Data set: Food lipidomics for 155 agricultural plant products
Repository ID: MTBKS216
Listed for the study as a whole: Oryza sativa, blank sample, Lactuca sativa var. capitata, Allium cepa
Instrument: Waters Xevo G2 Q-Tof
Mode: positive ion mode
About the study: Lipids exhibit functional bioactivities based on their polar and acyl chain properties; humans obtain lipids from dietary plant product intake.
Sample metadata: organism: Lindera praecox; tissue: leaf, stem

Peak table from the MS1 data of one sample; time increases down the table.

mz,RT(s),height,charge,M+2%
428.3644,176,1.4e3,-,-
445.3673,176,1.4e3,-,-
818.5458,176,1.3e3,1,23
807.5368,176,1.2e3,-,-
829.4648,176,4.2e2,-,-
505.3317,176,3.1e2,-,-
866.4864,176,3.0e2,-,-
612.4667,177,1.7e3,-,-
502.4115,177,3.7e2,-,-
590.4269,178,6.8e2,-,-
349.2740,178,5.2e2,-,-
167.0360,178,5.2e2,-,-
610.4481,178,3.9e2,-,-
774.5163,178,1.8e3,1,-
811.4841,178,1.3e3,-,-
447.3814,178,1.1e3,-,-
628.4632,178,5.4e2,-,-
454.3031,178,3.6e2,-,-
437.3663,179,4.9e2,-,-
882.5730,179,4.3e2,-,-
445.3585,179,4.0e2,-,-
443.3706,179,3.5e2,-,-
790.4719,179,3.5e2,-,-
188.9555,179,1.0e3,-,-
521.3873,179,3.3e2,-,-
337.2732,180,1.1e3,-,-
190.9604,180,6.2e2,-,-
844.5637,180,5.9e2,-,-
171.1517,180,4.3e2,-,-
860.5540,180,3.3e2,-,-
415.4156,180,3.2e2,-,-
303.1569,180,5.3e2,-,-
489.3581,180,5.2e2,-,-
425.3730,180,4.6e2,-,-
796.5207,180,3.6e2,-,-
477.3949,180,3.1e2,-,-
678.4998,181,7.3e2,-,-
392.2807,181,5.7e2,-,-
303.1654,181,5.6e2,-,-
219.1720,181,3.5e2,-,-
394.3399,181,3.0e2,-,-
183.1477,181,3.0e2,-,-
812.4863,181,2.9e2,-,-
866.5942,181,7.3e2,1,-
171.1464,181,6.0e2,-,-
440.3168,181,5.0e2,-,-
539.4539,181,4.8e2,-,-
495.3583,181,3.1e2,-,-
835.4471,181,3.1e2,-,-
381.3402,182,5.4e2,-,-
607.3013,182,5.2e2,-,-
758.5587,183,4.1e2,-,-
436.3487,183,3.2e2,-,-
263.2019,183,1.0e3,-,-
381.3510,183,1.0e3,-,-
495.3720,183,9.2e2,-,-
493.3653,183,8.0e2,-,-
423.2953,183,7.5e2,-,-
441.3725,183,5.2e2,-,-
133.1029,183,4.8e2,-,-
149.9303,185,8.8e2,-,-
851.5992,185,6.5e2,-,-
161.1331,185,6.2e2,-,-
170.1276,185,4.9e2,-,-
123.1174,185,3.9e2,-,-
803.5447,186,8.2e2,-,-
425.3909,186,6.8e2,-,-
437.3546,186,5.8e2,-,-
594.2873,186,4.8e2,-,-
492.3606,186,3.9e2,-,-
796.5450,186,3.7e2,-,-
259.1685,189,1.8e3,-,-
810.5741,189,7.7e2,-,-
478.3493,189,5.6e2,-,-
585.3519,189,4.7e2,-,-
111.0914,189,3.6e2,-,-
452.3785,191,1.8e3,-,-
424.7904,191,1.1e3,-,-
427.3552,191,8.7e2,-,-
814.5325,191,3.5e2,-,-
465.3652,191,3.3e2,-,-
848.5827,192,1.6e3,1,-
371.3163,192,1.4e3,-,-
565.4047,192,1.2e3,-,-
463.3762,192,8.7e2,-,-
177.0557,192,3.9e2,-,-
800.5416,193,1.8e3,-,-
181.1218,193,1.8e3,-,-
826.5907,193,1.4e3,1,-
188.9585,193,7.5e2,-,-
824.5862,193,3.4e2,-,-
873.5299,193,1.6e3,-,-
807.5286,193,1.2e3,-,-
497.4583,193,7.6e2,-,-
422.8035,193,5.6e2,-,-
843.5779,193,5.6e2,-,-
169.1367,193,3.8e2,-,-
425.2891,193,3.8e2,2,-
582.4151,193,3.5e2,-,-
505.3869,194,1.6e3,-,-
